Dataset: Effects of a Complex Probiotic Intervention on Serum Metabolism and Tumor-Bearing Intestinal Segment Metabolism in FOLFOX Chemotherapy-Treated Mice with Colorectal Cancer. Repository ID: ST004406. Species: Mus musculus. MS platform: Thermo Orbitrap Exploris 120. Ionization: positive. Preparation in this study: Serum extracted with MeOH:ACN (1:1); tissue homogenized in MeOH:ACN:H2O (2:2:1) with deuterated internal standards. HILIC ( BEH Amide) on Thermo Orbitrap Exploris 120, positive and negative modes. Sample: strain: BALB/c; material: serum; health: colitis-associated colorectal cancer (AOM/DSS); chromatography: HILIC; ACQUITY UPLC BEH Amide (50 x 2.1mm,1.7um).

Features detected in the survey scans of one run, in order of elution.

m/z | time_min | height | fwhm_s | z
244.075 | 3.66 | 1.1e6 | 3 | -
174.087 | 3.66 | 9.7e5 | 7 | 1
166.053 | 3.66 | 6.6e5 | 8 | 1
261.102 | 3.66 | 5.9e5 | 3 | -
220.106 | 3.66 | 5.0e5 | 3 | -
231.170 | 3.66 | 4.8e5 | 3 | -
281.150 | 3.66 | 3.7e5 | 3 | -
299.057 | 3.66 | 3.6e5 | 3 | -
132.113 | 3.66 | 2.5e5 | 5 | -
184.133 | 3.66 | 2.1e5 | 6 | -
276.196 | 3.66 | 1.2e5 | 12 | -
217.154 | 3.66 | 1.1e5 | 4 | -
145.097 | 3.66 | 1.1e5 | 6 | -
131.082 | 3.66 | 8.8e4 | 13 | -
195.123 | 3.66 | 8.3e4 | 13 | -
108.056 | 3.66 | 7.5e4 | 14 | -
288.253 | 3.66 | 5.4e4 | 13 | -
318.191 | 3.67 | 2.0e6 | 3 | 1
155.045 | 3.67 | 7.0e4 | 13 | -
165.066 | 3.67 | 6.7e4 | 13 | -
98.060 | 3.67 | 6.1e4 | 10 | -
110.060 | 3.67 | 5.5e4 | 14 | -
297.144 | 3.69 | 2.5e5 | 4 | -
171.113 | 3.69 | 1.7e5 | 4 | -
147.068 | 3.69 | 1.2e5 | 4 | -
100.112 | 3.69 | 7.6e4 | 16 | -
280.162 | 3.69 | 6.8e4 | 14 | -
145.061 | 3.69 | 6.4e4 | 6 | -
139.123 | 3.69 | 6.1e4 | 15 | -
176.128 | 3.70 | 1.4e6 | 3 | -
262.128 | 3.70 | 6.0e5 | 3 | -
156.077 | 3.70 | 5.5e5 | 6 | -
188.035 | 3.70 | 2.1e5 | 6 | -
253.015 | 3.70 | 2.1e5 | 5 | -
318.986 | 3.70 | 1.1e5 | 5 | -
186.149 | 3.70 | 8.7e4 | 5 | -
110.071 | 3.70 | 6.1e4 | 13 | -
203.139 | 3.70 | 5.9e4 | 5 | -
96.044 | 3.70 | 5.8e4 | 14 | -
163.050 | 3.70 | 5.6e4 | 13 | -
400.990 | 3.70 | 5.4e4 | 5 | -
84.044 | 3.71 | 2.3e6 | 4 | -
175.119 | 3.71 | 2.2e6 | 6 | 1
191.040 | 3.71 | 1.3e6 | 5 | 1
83.060 | 3.71 | 9.5e5 | 16 | -
185.032 | 3.71 | 7.5e5 | 5 | 1
101.071 | 3.71 | 5.8e5 | 6 | -
151.048 | 3.71 | 4.0e5 | 4 | -
359.124 | 3.71 | 3.7e5 | 5 | -
152.032 | 3.71 | 3.7e5 | 5 | -
214.107 | 3.71 | 3.1e5 | 5 | -
359.092 | 3.71 | 2.9e5 | 4 | -
190.119 | 3.71 | 2.6e5 | 25 | -
182.081 | 3.71 | 2.4e5 | 4 | -
174.149 | 3.71 | 2.2e5 | 3 | -
430.162 | 3.71 | 1.6e5 | 5 | -
213.022 | 3.71 | 1.4e5 | 5 | -
375.099 | 3.71 | 1.2e5 | 5 | -
133.097 | 3.71 | 1.1e5 | 6 | -
288.087 | 3.71 | 1.1e5 | 6 | -
207.014 | 3.71 | 9.8e4 | 4 | -
273.043 | 3.71 | 8.8e4 | 5 | -
295.025 | 3.71 | 8.8e4 | 5 | -
188.103 | 3.71 | 8.7e4 | 6 | -
379.008 | 3.71 | 8.7e4 | 5 | -
91.050 | 3.71 | 8.6e4 | 11 | -
188.128 | 3.71 | 8.5e4 | 15 | -
444.069 | 3.71 | 8.3e4 | 4 | -
381.073 | 3.71 | 8.1e4 | 3 | -
227.100 | 3.71 | 7.7e4 | 3 | -
281.048 | 3.71 | 7.3e4 | 9 | -
205.118 | 3.71 | 7.1e4 | 4 | -
167.022 | 3.71 | 6.4e4 | 4 | -
446.136 | 3.71 | 5.9e4 | 3 | -
310.235 | 3.71 | 5.5e4 | 12 | -
226.180 | 3.71 | 5.3e4 | 13 | -
316.175 | 3.72 | 6.1e5 | 2 | 1
148.074 | 3.72 | 2.4e5 | 7 | -
176.103 | 3.72 | 1.5e5 | 6 | -
203.150 | 3.72 | 1.1e5 | 14 | -
132.102 | 3.74 | 1.2e6 | 3 | -
118.086 | 3.74 | 1.2e6 | 4 | -
101.060 | 3.74 | 4.1e5 | 4 | -
421.132 | 3.74 | 1.8e5 | 5 | -
205.086 | 3.74 | 1.1e5 | 35 | -
705.246 | 3.75 | 2.4e6 | 3 | 1
365.069 | 3.75 | 4.0e5 | 5 | -
492.669 | 3.75 | 3.4e5 | 3 | -
198.974 | 3.75 | 1.9e5 | 4 | -
247.128 | 3.75 | 1.8e5 | 5 | -
616.194 | 3.75 | 1.6e5 | 3 | -
302.073 | 3.75 | 1.5e5 | 4 | -
526.432 | 3.75 | 1.2e5 | 6 | -
185.071 | 3.75 | 1.0e5 | 7 | -
611.186 | 3.75 | 9.6e4 | 5 | -
336.088 | 3.76 | 2.8e6 | 3 | 1
361.088 | 3.76 | 2.6e6 | 3 | -
780.283 | 3.76 | 2.5e6 | 3 | -
404.131 | 3.76 | 2.1e6 | 3 | 1
622.173 | 3.76 | 2.0e6 | 4 | 1
483.187 | 3.76 | 1.9e6 | 3 | -
521.181 | 3.76 | 1.6e6 | 3 | 2
384.066 | 3.76 | 1.5e6 | 3 | -
386.120 | 3.76 | 1.5e6 | 3 | 1
125.000 | 3.76 | 1.5e6 | 3 | -
530.187 | 3.76 | 1.3e6 | 3 | -
501.197 | 3.76 | 1.1e6 | 3 | -
579.683 | 3.76 | 9.4e5 | 3 | -
261.605 | 3.76 | 8.0e5 | 3 | -
619.197 | 3.76 | 7.3e5 | 3 | -
559.178 | 3.76 | 6.3e5 | 3 | -
283.110 | 3.76 | 6.3e5 | 3 | -
403.134 | 3.76 | 5.9e5 | 3 | -
240.099 | 3.76 | 5.6e5 | 3 | -
408.643 | 3.76 | 5.2e5 | 3 | -
426.112 | 3.76 | 4.9e5 | 3 | -
124.997 | 3.76 | 4.4e5 | 3 | -
71.072 | 3.76 | 3.7e5 | 3 | -
86.095 | 3.76 | 3.7e5 | 3 | -
98.985 | 3.76 | 3.2e5 | 3 | -
368.110 | 3.76 | 2.9e5 | 3 | -
385.124 | 3.76 | 2.9e5 | 4 | -
266.096 | 3.76 | 2.8e5 | 3 | -
306.089 | 3.76 | 2.7e5 | 4 | -
638.147 | 3.76 | 2.7e5 | 3 | -
98.982 | 3.76 | 2.5e5 | 3 | -
664.219 | 3.76 | 1.8e5 | 3 | -
735.163 | 3.76 | 1.8e5 | 3 | -
70.023 | 3.76 | 1.6e5 | 3 | -
758.222 | 3.76 | 1.2e5 | 6 | -
628.500 | 3.76 | 9.3e4 | 6 | -
189.123 | 3.77 | 1.8e6 | 3 | -
521.143 | 3.77 | 1.8e6 | 3 | 1
539.155 | 3.77 | 1.0e6 | 3 | -
473.142 | 3.77 | 7.3e5 | 3 | -
491.153 | 3.77 | 6.7e5 | 3 | -
432.222 | 3.77 | 5.8e5 | 5 | -
344.073 | 3.77 | 4.2e5 | 3 | -
420.100 | 3.77 | 4.2e5 | 3 | -
383.069 | 3.77 | 4.0e5 | 3 | -
86.097 | 3.77 | 3.6e5 | 4 | -
440.061 | 3.77 | 3.4e5 | 3 | -
360.124 | 3.77 | 3.3e5 | 5 | -
673.220 | 3.77 | 3.2e5 | 3 | -
225.100 | 3.77 | 3.1e5 | 4 | -
464.117 | 3.77 | 2.9e5 | 4 | -
244.095 | 3.77 | 2.8e5 | 4 | -
533.122 | 3.77 | 2.0e5 | 5 | -
407.117 | 3.77 | 1.9e5 | 4 | -
227.081 | 3.77 | 1.7e5 | 4 | -
165.051 | 3.77 | 1.5e5 | 89 | -
98.071 | 3.77 | 1.5e5 | 68 | -
188.176 | 3.77 | 1.4e5 | 39 | -
342.114 | 3.77 | 1.3e5 | 3 | -
614.484 | 3.77 | 1.2e5 | 6 | -
686.203 | 3.77 | 1.1e5 | 6 | -
92.037 | 3.77 | 1.0e5 | 64 | -
570.458 | 3.77 | 9.8e4 | 10 | -
182.093 | 3.77 | 7.9e4 | 29 | -
142.035 | 3.77 | 7.7e4 | 38 | -
266.076 | 3.78 | 1.2e6 | 3 | -
286.151 | 3.78 | 9.9e5 | 3 | -
188.992 | 3.78 | 6.0e5 | 5 | -
282.050 | 3.78 | 4.6e5 | 5 | -
416.117 | 3.78 | 4.5e5 | 6 | -
400.196 | 3.78 | 3.2e5 | 4 | -
684.203 | 3.78 | 2.0e5 | 6 | -
434.128 | 3.78 | 1.9e5 | 4 | -
191.040 | 3.79 | 7.2e5 | 8 | -
175.108 | 3.79 | 3.4e5 | 4 | -
184.980 | 3.79 | 1.5e5 | 2 | -
359.092 | 3.79 | 1.4e5 | 4 | -
85.132 | 3.79 | 8.8e4 | 10 | -
267.133 | 3.79 | 7.8e4 | 5 | -
150.014 | 3.79 | 6.9e4 | 10 | -
130.044 | 3.79 | 5.8e4 | 8 | -
128.082 | 3.79 | 5.4e4 | 22 | -
169.058 | 3.81 | 1.7e6 | 9 | 1
185.032 | 3.81 | 4.7e5 | 10 | -
302.160 | 3.81 | 4.4e5 | 3 | -
101.071 | 3.81 | 3.3e5 | 11 | -
151.048 | 3.81 | 2.0e5 | 8 | -
365.106 | 3.81 | 1.6e5 | 5 | -
129.066 | 3.81 | 1.0e5 | 37 | -
91.050 | 3.81 | 1.0e5 | 20 | -
402.099 | 3.81 | 9.3e4 | 19 | -
188.035 | 3.81 | 8.5e4 | 10 | -
98.975 | 3.81 | 8.1e4 | 20 | -
253.015 | 3.81 | 7.6e4 | 5 | -
158.165 | 3.81 | 7.2e4 | 19 | -
143.093 | 3.81 | 6.8e4 | 5 | -
85.048 | 3.81 | 6.3e4 | 9 | -
110.108 | 3.81 | 5.8e4 | 10 | -
130.056 | 3.81 | 5.6e4 | 8 | -
213.023 | 3.81 | 5.3e4 | 5 | -
248.113 | 3.82 | 2.5e6 | 2 | -
120.066 | 3.82 | 1.2e6 | 14 | -
83.060 | 3.82 | 9.6e5 | 14 | -
216.063 | 3.82 | 7.9e5 | 3 | -
106.050 | 3.82 | 5.8e5 | 14 | -
189.160 | 3.82 | 3.7e5 | 38 | -
128.954 | 3.82 | 3.2e5 | 20 | -
238.045 | 3.82 | 3.0e5 | 3 | -
260.027 | 3.82 | 2.6e5 | 3 | -
176.093 | 3.82 | 2.2e5 | 3 | -
172.083 | 3.82 | 1.7e5 | 4 | -
152.032 | 3.82 | 1.5e5 | 8 | -
147.084 | 3.82 | 1.4e5 | 9 | -
147.069 | 3.82 | 1.3e5 | 10 | -
95.060 | 3.82 | 1.1e5 | 14 | -
188.082 | 3.82 | 1.0e5 | 6 | -
177.025 | 3.82 | 9.1e4 | 15 | -
259.139 | 3.82 | 8.6e4 | 8 | -
160.097 | 3.82 | 8.3e4 | 21 | -
173.104 | 3.82 | 7.6e4 | 13 | -
125.082 | 3.82 | 7.4e4 | 11 | -
211.144 | 3.82 | 7.3e4 | 5 | -
116.082 | 3.82 | 6.8e4 | 14 | -
163.116 | 3.82 | 6.8e4 | 14 | -
175.144 | 3.82 | 6.0e4 | 19 | -
225.207 | 3.83 | 4.3e5 | 97 | -
332.171 | 3.83 | 2.5e5 | 3 | -
430.162 | 3.83 | 2.2e5 | 16 | 1
459.288 | 3.83 | 1.2e5 | 5 | 2
477.170 | 3.83 | 9.9e4 | 5 | -
198.124 | 3.83 | 7.9e4 | 98 | -
159.088 | 3.83 | 7.8e4 | 19 | -
457.162 | 3.83 | 6.2e4 | 17 | -
191.082 | 3.83 | 5.7e4 | 64 | -
220.067 | 3.85 | 4.9e5 | 8 | -
288.144 | 3.85 | 3.5e5 | 3 | -
113.082 | 3.85 | 1.7e5 | 28 | -
388.118 | 3.85 | 8.6e4 | 5 | -
139.062 | 3.85 | 7.8e4 | 36 | -
190.107 | 3.85 | 6.9e4 | 3 | -
127.098 | 3.85 | 5.3e4 | 19 | -
159.077 | 3.86 | 2.9e6 | 8 | 1
290.160 | 3.86 | 2.8e6 | 3 | 1
177.100 | 3.86 | 7.8e4 | 7 | -
165.066 | 3.86 | 6.5e4 | 51 | -
199.082 | 3.86 | 6.4e4 | 6 | -
158.093 | 3.86 | 6.0e4 | 12 | -
288.228 | 3.86 | 5.3e4 | 3 | -
113.071 | 3.87 | 2.1e5 | 11 | -
115.087 | 3.87 | 1.7e5 | 15 | -
141.077 | 3.87 | 1.0e5 | 20 | -
236.041 | 3.87 | 8.3e4 | 10 | -
317.193 | 3.87 | 7.2e4 | 3 | -
181.058 | 3.87 | 7.0e4 | 6 | -
175.119 | 3.89 | 2.5e6 | 19 | 1
175.072 | 3.89 | 2.0e6 | 3 | 1
214.059 | 3.89 | 1.6e6 | 6 | 1
357.213 | 3.89 | 6.8e5 | 4 | 1
102.055 | 3.89 | 4.9e5 | 13 | -
136.064 | 3.89 | 4.4e5 | 4 | -
383.204 | 3.89 | 2.9e5 | 6 | 1
89.055 | 3.89 | 2.2e5 | 4 | -
133.097 | 3.89 | 2.2e5 | 20 | -
375.099 | 3.89 | 1.6e5 | 19 | -
192.025 | 3.89 | 1.5e5 | 5 | -
107.066 | 3.89 | 1.3e5 | 5 | -
220.020 | 3.89 | 1.3e5 | 5 | -
138.974 | 3.89 | 9.5e4 | 9 | -
155.043 | 3.89 | 9.3e4 | 15 | -
153.071 | 3.89 | 8.1e4 | 4 | -
157.061 | 3.89 | 7.3e4 | 31 | -
265.116 | 3.89 | 7.2e4 | 19 | -
382.058 | 3.89 | 6.9e4 | 4 | -
141.066 | 3.89 | 5.9e4 | 97 | -
411.084 | 3.89 | 5.6e4 | 3 | -
178.058 | 3.89 | 5.4e4 | 18 | -
276.144 | 3.90 | 2.0e6 | 3 | -
203.139 | 3.90 | 7.6e5 | 11 | 1
309.129 | 3.90 | 2.8e5 | 5 | -
225.121 | 3.90 | 1.9e5 | 9 | -
229.130 | 3.90 | 1.4e5 | 9 | -
288.088 | 3.90 | 1.2e5 | 19 | -
134.081 | 3.90 | 9.4e4 | 4 | -
331.111 | 3.90 | 9.1e4 | 5 | -
96.056 | 3.90 | 7.5e4 | 20 | -
334.186 | 3.91 | 3.2e5 | 3 | -
218.125 | 3.91 | 1.9e5 | 2 | -
156.102 | 3.93 | 7.0e5 | 4 | -
283.165 | 3.94 | 3.1e5 | 3 | -
184.074 | 3.95 | 1.1e6 | 3 | -
256.095 | 3.95 | 7.5e5 | 5 | 1
280.035 | 3.95 | 5.3e5 | 3 | -
278.077 | 3.95 | 5.1e5 | 4 | -
359.125 | 3.95 | 4.9e5 | 19 | -
266.160 | 3.95 | 2.7e5 | 3 | -
294.051 | 3.95 | 1.7e5 | 4 | -
220.118 | 3.95 | 1.2e5 | 4 | -
429.211 | 3.95 | 9.6e4 | 19 | -
446.136 | 3.95 | 8.7e4 | 13 | -
289.072 | 3.95 | 7.4e4 | 17 | -
302.104 | 3.95 | 5.3e4 | 17 | -
287.172 | 3.97 | 2.2e5 | 3 | -
260.172 | 3.97 | 1.8e5 | 5 | -
306.155 | 3.98 | 3.9e5 | 3 | -
219.098 | 3.98 | 3.4e5 | 5 | -
162.076 | 3.98 | 2.8e5 | 8 | -
107.967 | 3.99 | 1.1e5 | 19 | -
468.294 | 3.99 | 7.8e4 | 6 | -
245.113 | 4.01 | 2.4e5 | 3 | -
263.112 | 4.01 | 1.6e5 | 4 | -
121.069 | 4.01 | 1.3e5 | 4 | -
197.140 | 4.01 | 1.3e5 | 19 | -
212.103 | 4.01 | 7.4e4 | 4 | -
261.145 | 4.02 | 2.2e6 | 3 | -
213.124 | 4.02 | 5.4e5 | 7 | 1
308.091 | 4.02 | 1.9e5 | 3 | -
314.124 | 4.02 | 1.3e5 | 5 | -
268.141 | 4.02 | 5.3e4 | 4 | -
246.145 | 4.04 | 3.5e5 | 3 | -
286.140 | 4.04 | 2.0e5 | 4 | -
301.141 | 4.04 | 1.1e5 | 19 | -
246.156 | 4.04 | 8.9e4 | 6 | -
207.098 | 4.05 | 2.5e5 | 7 | -
281.049 | 4.05 | 1.6e5 | 19 | -
140.093 | 4.05 | 7.1e4 | 10 | -
253.203 | 4.05 | 5.3e4 | 10 | -
227.114 | 4.07 | 8.4e5 | 4 | -
249.096 | 4.07 | 1.5e5 | 3 | -
144.928 | 4.07 | 1.2e5 | 19 | -
210.088 | 4.07 | 9.7e4 | 3 | -
122.081 | 4.08 | 6.0e5 | 18 | -
250.178 | 4.08 | 1.8e5 | 19 | -
266.173 | 4.08 | 1.3e5 | 19 | -
245.125 | 4.08 | 8.3e4 | 3 | -
174.099 | 4.08 | 7.8e4 | 7 | -
156.077 | 4.09 | 1.8e6 | 16 | 1
229.119 | 4.09 | 1.8e6 | 4 | 1
174.135 | 4.09 | 2.8e5 | 3 | -
110.071 | 4.09 | 1.7e5 | 20 | -
137.108 | 4.09 | 1.3e5 | 21 | -
275.135 | 4.09 | 1.2e5 | 3 | -
255.145 | 4.09 | 1.0e5 | 3 | -
177.106 | 4.11 | 3.0e5 | 3 | -
231.098 | 4.11 | 2.8e5 | 3 | -
227.064 | 4.11 | 5.4e4 | 4 | -
205.082 | 4.12 | 1.9e6 | 5 | 1
133.061 | 4.12 | 6.0e5 | 6 | -
249.108 | 4.12 | 3.0e5 | 6 | -
295.096 | 4.12 | 1.7e5 | 5 | -
332.157 | 4.12 | 1.6e5 | 4 | -
188.055 | 4.12 | 1.6e5 | 5 | 1
87.055 | 4.12 | 1.5e5 | 55 | -
89.055 | 4.12 | 5.3e4 | 5 | -
142.939 | 4.13 | 7.1e5 | 6 | -
144.982 | 4.13 | 5.7e5 | 56 | -
276.196 | 4.13 | 5.1e5 | 5 | 1
310.176 | 4.13 | 4.7e5 | 5 | 1
137.983 | 4.13 | 3.7e5 | 2 | -
134.045 | 4.13 | 3.4e5 | 5 | -
144.066 | 4.13 | 2.8e5 | 40 | -
146.981 | 4.13 | 2.7e5 | 72 | -
158.913 | 4.13 | 1.9e5 | 5 | -
220.916 | 4.13 | 1.6e5 | 4 | -
226.180 | 4.13 | 1.3e5 | 90 | -
191.066 | 4.13 | 1.1e5 | 4 | -
88.039 | 4.13 | 1.1e5 | 8 | -
240.906 | 4.13 | 1.0e5 | 4 | -
218.975 | 4.13 | 8.9e4 | 4 | -
277.180 | 4.13 | 8.8e4 | 3 | -
234.185 | 4.13 | 7.1e4 | 5 | -
116.034 | 4.13 | 6.7e4 | 5 | -
340.865 | 4.13 | 6.7e4 | 5 | -
128.071 | 4.15 | 2.1e6 | 27 | 1
333.141 | 4.15 | 1.6e6 | 3 | -
262.888 | 4.15 | 5.2e5 | 5 | -
278.862 | 4.15 | 2.9e5 | 5 | -
288.253 | 4.15 | 2.5e5 | 6 | 1
244.191 | 4.15 | 1.2e5 | 85 | -
215.082 | 4.15 | 1.0e5 | 6 | -
212.165 | 4.15 | 8.2e4 | 84 | -
407.229 | 4.15 | 7.3e4 | 44 | -
294.836 | 4.15 | 6.1e4 | 5 | -
230.175 | 4.15 | 5.7e4 | 99 | -
146.027 | 4.15 | 5.4e4 | 9 | -
312.155 | 4.15 | 5.3e4 | 5 | -
226.084 | 4.16 | 7.4e5 | 6 | 1
293.098 | 4.16 | 4.5e5 | 4 | 1
309.129 | 4.16 | 3.8e5 | 4 | 1
382.837 | 4.16 | 3.3e5 | 5 | -
398.812 | 4.16 | 2.6e5 | 5 | -
114.055 | 4.16 | 2.3e5 | 34 | -
242.079 | 4.16 | 2.2e5 | 6 | -
213.066 | 4.16 | 2.2e5 | 52 | -
262.103 | 4.16 | 1.9e5 | 4 | -
337.143 | 4.16 | 1.7e5 | 113 | -
336.087 | 4.16 | 1.7e5 | 4 | -
259.093 | 4.16 | 1.4e5 | 4 | -
164.046 | 4.16 | 1.3e5 | 7 | -
202.071 | 4.16 | 1.1e5 | 6 | -
518.761 | 4.16 | 1.1e5 | 5 | -
502.787 | 4.16 | 8.9e4 | 5 | -
213.087 | 4.16 | 8.7e4 | 4 | -
496.340 | 4.16 | 7.0e4 | 8 | -
703.575 | 4.16 | 6.7e4 | 6 | -
414.786 | 4.16 | 6.5e4 | 5 | -
